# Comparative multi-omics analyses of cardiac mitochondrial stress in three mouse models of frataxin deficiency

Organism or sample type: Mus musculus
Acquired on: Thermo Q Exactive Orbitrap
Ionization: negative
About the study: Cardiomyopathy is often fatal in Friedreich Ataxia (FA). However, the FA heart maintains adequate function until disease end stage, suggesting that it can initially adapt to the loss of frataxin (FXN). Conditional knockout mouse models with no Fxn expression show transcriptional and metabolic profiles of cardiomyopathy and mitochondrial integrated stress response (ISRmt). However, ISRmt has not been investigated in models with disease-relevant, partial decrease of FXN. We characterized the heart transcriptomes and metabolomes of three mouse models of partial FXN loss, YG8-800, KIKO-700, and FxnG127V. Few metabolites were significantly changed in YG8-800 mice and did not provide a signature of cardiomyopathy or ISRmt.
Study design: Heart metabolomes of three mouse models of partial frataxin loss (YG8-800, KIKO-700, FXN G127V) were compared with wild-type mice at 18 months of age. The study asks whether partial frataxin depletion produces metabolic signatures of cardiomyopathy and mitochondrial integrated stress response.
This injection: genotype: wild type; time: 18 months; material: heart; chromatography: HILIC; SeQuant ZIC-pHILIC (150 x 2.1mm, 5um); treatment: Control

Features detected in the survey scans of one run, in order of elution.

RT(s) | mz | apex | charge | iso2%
429 | 149.999 | 4.2e4 | - | -
429 | 165.056 | 3.3e4 | - | -
429 | 738.270 | 3.3e4 | - | -
429 | 466.156 | 3.0e4 | - | -
429 | 289.056 | 2.8e4 | - | -
430 | 491.088 | 4.0e4 | - | -
430 | 674.215 | 3.2e4 | - | -
430 | 920.314 | 3.1e4 | - | -
431 | 133.050 | 1.3e5 | - | -
431 | 352.051 | 9.8e4 | - | -
431 | 639.140 | 9.7e4 | - | -
431 | 652.233 | 5.1e4 | - | -
433 | 478.161 | 8.2e4 | - | -
433 | 365.050 | 7.6e4 | - | -
433 | 218.091 | 7.4e4 | - | -
434 | 268.071 | 2.6e5 | - | -
434 | 135.030 | 2.2e5 | - | -
434 | 847.199 | 1.6e5 | 1 | -
434 | 754.265 | 6.3e4 | - | -
434 | 571.131 | 5.5e4 | - | -
434 | 617.145 | 5.1e4 | - | -
434 | 573.110 | 3.8e4 | - | -
434 | 392.069 | 2.5e4 | - | -
435 | 825.217 | 1.8e5 | 1 | -
435 | 803.235 | 1.7e5 | 1 | 10
435 | 146.082 | 1.0e5 | - | -
435 | 409.085 | 9.6e4 | - | -
435 | 189.004 | 7.7e4 | - | -
435 | 322.077 | 5.8e4 | - | -
435 | 798.230 | 3.7e4 | - | -
435 | 125.900 | 3.3e4 | - | -
435 | 598.150 | 2.7e4 | - | -
435 | 593.113 | 2.5e4 | - | -
435 | 445.200 | 2.5e4 | - | -
436 | 142.999 | 1.6e5 | - | -
436 | 508.166 | 1.4e5 | 1 | -
436 | 267.085 | 1.2e5 | - | -
436 | 219.101 | 4.8e4 | - | -
436 | 776.247 | 4.7e4 | - | -
436 | 266.955 | 4.1e4 | - | -
436 | 615.095 | 3.9e4 | - | -
436 | 699.148 | 3.0e4 | - | -
436 | 391.021 | 2.8e4 | - | -
436 | 459.196 | 2.8e4 | - | -
436 | 489.111 | 2.5e4 | - | -
437 | 409.146 | 1.1e5 | - | -
437 | 804.278 | 4.4e4 | - | -
437 | 202.030 | 4.2e4 | - | -
437 | 303.081 | 3.9e4 | - | -
437 | 579.118 | 3.5e4 | - | -
437 | 318.029 | 3.0e4 | - | -
437 | 640.142 | 2.5e4 | - | -
439 | 514.215 | 1.4e5 | 1 | -
439 | 300.107 | 1.3e5 | - | -
439 | 325.032 | 8.6e4 | - | -
439 | 782.297 | 7.3e4 | - | -
439 | 221.030 | 6.1e4 | - | -
439 | 202.145 | 5.1e4 | - | -
439 | 149.989 | 4.6e4 | - | -
439 | 188.056 | 4.5e4 | - | -
439 | 149.046 | 2.9e4 | - | -
439 | 140.072 | 2.9e4 | - | -
439 | 371.059 | 2.8e4 | - | -
440 | 203.104 | 3.5e4 | - | -
440 | 138.031 | 3.0e4 | - | -
441 | 431.080 | 1.7e5 | 1 | -
441 | 246.135 | 6.0e4 | - | -
441 | 596.219 | 5.6e4 | - | -
441 | 262.166 | 3.9e4 | - | -
441 | 175.061 | 3.0e4 | - | -
441 | 82.954 | 2.6e4 | - | -
441 | 327.029 | 2.5e4 | - | -
442 | 185.043 | 9.1e4 | - | -
442 | 130.092 | 2.8e4 | - | -
444 | 388.159 | 7.2e4 | - | -
444 | 212.090 | 6.8e4 | - | -
444 | 149.990 | 3.5e4 | - | -
444 | 513.083 | 3.3e4 | - | -
444 | 334.078 | 2.9e4 | - | -
444 | 141.012 | 2.5e4 | - | -
445 | 147.066 | 5.5e4 | - | -
446 | 160.061 | 1.3e5 | - | -
447 | 242.065 | 4.8e4 | - | -
447 | 131.054 | 3.1e4 | - | -
449 | 148.007 | 3.8e4 | - | -
449 | 119.947 | 3.3e4 | - | -
450 | 381.008 | 2.8e4 | - | -
450 | 529.038 | 2.5e4 | - | -
450 | 234.976 | 2.5e4 | - | -
451 | 340.034 | 2.5e4 | - | -
453 | 169.062 | 2.5e5 | 1 | -
453 | 250.996 | 4.2e4 | - | -
453 | 141.011 | 3.8e4 | - | -
453 | 119.031 | 3.5e4 | - | -
453 | 366.033 | 3.2e4 | - | -
454 | 181.009 | 8.2e4 | - | -
454 | 248.021 | 6.7e4 | - | -
454 | 358.045 | 6.5e4 | - | -
456 | 190.018 | 2.1e5 | - | -
456 | 216.088 | 3.9e4 | - | -
